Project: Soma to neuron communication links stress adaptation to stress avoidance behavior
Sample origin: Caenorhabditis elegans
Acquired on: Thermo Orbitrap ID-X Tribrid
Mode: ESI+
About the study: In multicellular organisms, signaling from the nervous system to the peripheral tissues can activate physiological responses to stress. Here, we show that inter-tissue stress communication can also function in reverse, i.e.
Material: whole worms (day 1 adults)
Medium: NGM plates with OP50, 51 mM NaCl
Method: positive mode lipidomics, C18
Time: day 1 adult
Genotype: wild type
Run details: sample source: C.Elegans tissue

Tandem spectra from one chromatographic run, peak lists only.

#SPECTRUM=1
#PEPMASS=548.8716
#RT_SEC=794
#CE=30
# mz Abund
63.6431 84
82.6379 76
174.1047 100

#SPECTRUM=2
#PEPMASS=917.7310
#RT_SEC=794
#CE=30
# mz Abund
113.0635 8
134.9579 7
160.9477 7
184.0734 100
588.1368 9
850.9271 9

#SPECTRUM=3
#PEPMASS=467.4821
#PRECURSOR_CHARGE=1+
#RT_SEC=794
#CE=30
# mz Abund
53.9552 87
54.0309 100
90.3770 95
173.1263 94

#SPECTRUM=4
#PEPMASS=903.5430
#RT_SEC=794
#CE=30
# mz Abund
184.0731 100
300.0154 7
301.0144 4
504.3462 12
786.6049 12

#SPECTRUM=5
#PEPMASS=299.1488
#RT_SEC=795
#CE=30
# mz Abund
98.5837 91
228.2981 100
278.0983 88

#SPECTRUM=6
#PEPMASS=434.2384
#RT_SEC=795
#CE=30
# mz Abund
54.5500 69
88.1123 96
127.2122 100
130.7975 75
323.9299 81

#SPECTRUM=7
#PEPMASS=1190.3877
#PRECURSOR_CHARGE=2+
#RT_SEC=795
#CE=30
# mz Abund
184.0728 100
210.4817 6
276.9486 6
282.6466 6
378.0768 6
504.3426 20
603.5320 10
625.5161 13
749.5105 26
750.5190 7
786.6085 15
808.5828 40
809.5732 13
933.5355 7
2123.0183 8

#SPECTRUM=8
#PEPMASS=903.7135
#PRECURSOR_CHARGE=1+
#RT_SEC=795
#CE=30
# mz Abund
172.1448 4
184.0731 100
300.0165 5
301.0136 7
504.3450 10
786.6027 8

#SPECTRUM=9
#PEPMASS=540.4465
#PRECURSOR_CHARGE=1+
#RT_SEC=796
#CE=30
# mz Abund
57.2159 42
89.0593 53
118.2290 35
123.2376 35
133.0859 100
139.3271 40
265.1481 38

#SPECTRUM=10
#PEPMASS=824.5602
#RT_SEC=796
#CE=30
# mz Abund
184.0732 100

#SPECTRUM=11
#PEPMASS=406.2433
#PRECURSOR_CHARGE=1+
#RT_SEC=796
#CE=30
# mz Abund
75.8872 100
87.9578 80
123.9996 92
171.0717 90

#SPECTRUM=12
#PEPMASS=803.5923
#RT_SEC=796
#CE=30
# mz Abund
184.0725 100
280.3341 16
407.8758 20
463.2076 19
489.6760 20
518.8653 16
557.2650 18

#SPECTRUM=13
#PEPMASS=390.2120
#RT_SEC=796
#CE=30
# mz Abund
54.0251 10
57.0698 14
135.8394 9
149.0229 100
249.1481 11

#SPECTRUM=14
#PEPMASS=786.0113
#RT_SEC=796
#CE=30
# mz Abund
184.0733 100

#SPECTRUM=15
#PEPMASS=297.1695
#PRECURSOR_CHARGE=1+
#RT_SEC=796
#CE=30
# mz Abund
51.8421 79
58.6001 74
82.6866 77
83.2847 80
92.2032 82
109.2591 100
127.2461 76

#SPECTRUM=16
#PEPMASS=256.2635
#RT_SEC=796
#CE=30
# mz Abund
83.7631 20
132.3638 22
159.5812 23
256.2614 100

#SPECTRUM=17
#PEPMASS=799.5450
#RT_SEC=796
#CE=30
# mz Abund
184.0732 100
185.0764 9

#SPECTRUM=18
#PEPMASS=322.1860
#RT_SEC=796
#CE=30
# mz Abund
52.8829 100
235.0393 98
247.5934 97

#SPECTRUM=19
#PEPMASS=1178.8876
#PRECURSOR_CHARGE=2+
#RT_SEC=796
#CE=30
# mz Abund
184.0734 100
246.4847 18
1091.5295 19

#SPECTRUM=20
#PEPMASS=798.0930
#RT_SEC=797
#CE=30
# mz Abund
184.0733 100

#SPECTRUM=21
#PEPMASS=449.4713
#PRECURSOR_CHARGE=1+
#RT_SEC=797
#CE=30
# mz Abund
50.4980 91
53.9352 83
58.3249 95
65.3597 100
81.9392 88
205.1976 95

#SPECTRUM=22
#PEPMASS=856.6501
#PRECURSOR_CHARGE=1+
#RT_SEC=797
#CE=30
# mz Abund
184.0729 100
242.4692 9
694.8786 10

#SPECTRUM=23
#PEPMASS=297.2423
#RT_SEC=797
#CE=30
# mz Abund
69.7569 95
70.4574 87
222.3418 89
279.2322 100

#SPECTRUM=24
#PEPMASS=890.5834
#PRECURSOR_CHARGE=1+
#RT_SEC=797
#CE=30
# mz Abund
142.8543 26
146.9819 80
158.9234 29
184.0737 50
625.5165 89
749.5069 100
808.5801 66

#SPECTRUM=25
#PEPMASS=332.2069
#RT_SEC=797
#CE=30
# mz Abund
68.2529 83
78.1957 78
83.3977 99
94.5470 80
151.9889 83
169.0869 91
178.7411 77
276.2636 100

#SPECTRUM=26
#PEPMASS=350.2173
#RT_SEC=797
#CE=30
# mz Abund
54.8511 82
79.5316 87
83.4296 87
194.9245 100
200.9193 77
330.4698 89

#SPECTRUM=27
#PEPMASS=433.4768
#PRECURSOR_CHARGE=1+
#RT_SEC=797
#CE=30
# mz Abund
68.2300 95
75.2714 100
94.6870 88
111.1165 86
114.4049 93
115.2385 98
142.1232 82
179.6598 84
283.5208 84

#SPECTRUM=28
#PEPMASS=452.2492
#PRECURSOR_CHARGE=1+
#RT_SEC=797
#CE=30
# mz Abund
63.2157 63
67.2739 73
89.0597 100
90.1744 76
215.7728 63
239.1483 73
254.3942 61

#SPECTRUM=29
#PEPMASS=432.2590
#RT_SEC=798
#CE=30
# mz Abund
59.3630 84
70.1850 96
75.6864 87
76.7276 92
88.1123 100
104.1811 86
138.2310 83
156.2659 92
237.2837 97
253.6471 91
270.6420 85
350.6256 86

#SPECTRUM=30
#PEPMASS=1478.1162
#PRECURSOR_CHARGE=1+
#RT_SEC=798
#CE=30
# mz Abund
166.5464 8
184.0733 100
192.4969 8
293.4827 9
360.7459 7

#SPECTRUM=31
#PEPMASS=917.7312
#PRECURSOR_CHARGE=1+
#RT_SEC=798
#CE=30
# mz Abund
102.9417 17
166.9204 14
184.0735 100
343.8000 16
380.7558 13
880.2806 14

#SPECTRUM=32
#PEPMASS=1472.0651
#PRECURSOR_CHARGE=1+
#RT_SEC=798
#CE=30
# mz Abund
184.0721 9
341.3097 14
589.5173 100
590.3976 12
590.5228 68
601.5176 69
602.5237 57
927.9037 11
1389.2451 12

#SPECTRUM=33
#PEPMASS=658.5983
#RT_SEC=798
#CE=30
# mz Abund
89.0597 73
133.0859 100
164.8766 33
173.0809 57
411.8660 34
505.9312 35
539.2697 37

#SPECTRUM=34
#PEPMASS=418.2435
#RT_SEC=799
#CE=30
# mz Abund
70.4957 88
73.1953 100
80.1290 95
148.2500 92
150.8997 82
185.7455 97
345.3203 86

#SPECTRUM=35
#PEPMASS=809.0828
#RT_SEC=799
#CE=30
# mz Abund
86.0962 23
146.9816 100
184.0730 5
467.2523 5
603.5341 25
604.5370 10
625.5161 54
626.5191 25
749.5079 26
750.5123 13

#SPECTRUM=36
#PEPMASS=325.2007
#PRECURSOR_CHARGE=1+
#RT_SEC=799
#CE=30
# mz Abund
57.4695 100
205.8813 86

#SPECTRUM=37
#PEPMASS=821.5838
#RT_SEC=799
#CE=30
# mz Abund
86.0963 7
146.9816 9
184.0731 100
638.5203 11

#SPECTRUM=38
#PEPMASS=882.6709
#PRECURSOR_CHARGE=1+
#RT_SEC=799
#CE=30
# mz Abund
184.0733 100
309.2842 15
440.3109 15
536.1592 17

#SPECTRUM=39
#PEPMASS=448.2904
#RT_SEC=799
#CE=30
# mz Abund
69.0448 66
88.1120 100
232.8247 71
234.7911 94
270.8981 64
423.7219 93

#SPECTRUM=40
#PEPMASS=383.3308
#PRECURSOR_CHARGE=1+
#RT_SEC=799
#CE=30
# mz Abund
61.5405 20
80.2454 22
88.1117 21
112.8013 20
145.7632 22
148.9909 20
175.4725 22
345.4766 21
383.3309 100

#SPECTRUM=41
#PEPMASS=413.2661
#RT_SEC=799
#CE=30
# mz Abund
67.0730 73
121.1292 80
297.8778 72
321.2098 94
413.2618 100

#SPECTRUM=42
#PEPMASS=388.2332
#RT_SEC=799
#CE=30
# mz Abund
71.0002 92
88.1123 100
123.0439 82
355.6924 81
383.7603 90

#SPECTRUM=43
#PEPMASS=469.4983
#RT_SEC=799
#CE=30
# mz Abund
56.4328 100
58.0223 82
60.6144 88
86.0411 80
95.9382 85

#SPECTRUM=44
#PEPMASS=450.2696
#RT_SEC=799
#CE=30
# mz Abund
88.1118 98
97.8988 90
118.2130 97
163.5230 100
172.5343 94
298.1925 94

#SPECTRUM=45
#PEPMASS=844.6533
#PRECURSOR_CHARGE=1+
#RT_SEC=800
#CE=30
# mz Abund
184.0732 100
786.6014 8

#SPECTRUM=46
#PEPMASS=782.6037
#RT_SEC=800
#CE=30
# mz Abund
86.0964 10
146.9818 44
184.0522 5
184.0730 100
577.5176 13
599.4995 22
723.4904 12

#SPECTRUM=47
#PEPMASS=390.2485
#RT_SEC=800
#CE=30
# mz Abund
67.9219 12
106.8587 11
118.8409 11
149.0231 100

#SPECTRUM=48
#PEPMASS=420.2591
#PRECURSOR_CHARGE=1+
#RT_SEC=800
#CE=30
# mz Abund
85.2110 100
85.8620 84
112.6037 100
202.0665 99

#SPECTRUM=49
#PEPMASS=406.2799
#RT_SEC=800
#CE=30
# mz Abund
64.6185 86
114.3193 89
160.2963 93
233.7080 88
292.9558 100
315.4215 93

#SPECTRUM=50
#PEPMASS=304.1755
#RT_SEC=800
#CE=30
# mz Abund
135.1695 94
156.8418 89
187.0458 97
187.9835 100
285.1902 90

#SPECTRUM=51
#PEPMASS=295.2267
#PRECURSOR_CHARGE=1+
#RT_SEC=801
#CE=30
# mz Abund
65.2648 71
67.3581 78
71.8642 97
79.0606 100
89.5874 85
130.2949 80
173.0703 77
266.7300 86

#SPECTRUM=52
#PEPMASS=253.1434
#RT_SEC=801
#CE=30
# mz Abund
177.5911 100
189.2763 85

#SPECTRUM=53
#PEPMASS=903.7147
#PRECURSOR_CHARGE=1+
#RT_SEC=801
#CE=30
# mz Abund
184.0731 100
301.0120 6
504.3440 9
786.6002 13

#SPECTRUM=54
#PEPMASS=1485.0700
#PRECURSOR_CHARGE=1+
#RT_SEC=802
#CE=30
# mz Abund
184.0733 100
425.7872 20
542.0111 17
589.5251 80
601.5226 22
602.5261 33
615.5375 56
616.5393 22
627.9508 17

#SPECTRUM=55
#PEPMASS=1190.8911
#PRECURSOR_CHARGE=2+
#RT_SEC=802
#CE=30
# mz Abund
184.0730 100
625.5176 45
749.5151 26
808.5902 40

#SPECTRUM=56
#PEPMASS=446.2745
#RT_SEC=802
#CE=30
# mz Abund
50.2730 77
88.1114 83
115.7178 80
148.5574 100
263.5946 84
266.1505 75
427.9316 83

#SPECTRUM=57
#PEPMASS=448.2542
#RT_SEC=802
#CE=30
# mz Abund
51.6080 55
59.2973 51
74.8113 53
76.1872 53
88.1115 100
183.1703 52

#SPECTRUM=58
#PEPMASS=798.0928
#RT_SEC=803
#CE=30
# mz Abund
184.0732 100

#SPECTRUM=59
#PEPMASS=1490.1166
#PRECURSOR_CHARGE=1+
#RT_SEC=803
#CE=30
# mz Abund
184.0733 100
219.8133 6
309.3580 5

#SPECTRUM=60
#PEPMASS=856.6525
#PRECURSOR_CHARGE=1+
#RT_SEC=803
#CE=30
# mz Abund
166.8845 9
184.0732 100
213.2222 10
220.8256 8
293.0510 11
317.0211 9
376.4514 10
382.8235 12
606.1118 10
794.2883 12

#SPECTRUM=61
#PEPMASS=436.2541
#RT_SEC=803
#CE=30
# mz Abund
53.6028 23
64.5967 24
101.5002 22
117.9282 24
149.0235 100
155.4853 24
385.5514 27

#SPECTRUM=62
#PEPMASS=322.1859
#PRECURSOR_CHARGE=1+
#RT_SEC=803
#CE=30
# mz Abund
63.8293 94
79.0409 90
146.9348 95
268.6278 100

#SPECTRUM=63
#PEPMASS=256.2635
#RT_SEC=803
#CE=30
# mz Abund
52.3260 19
81.4109 19
98.3047 21
160.6830 20
227.1269 20
254.5085 20
256.2620 100
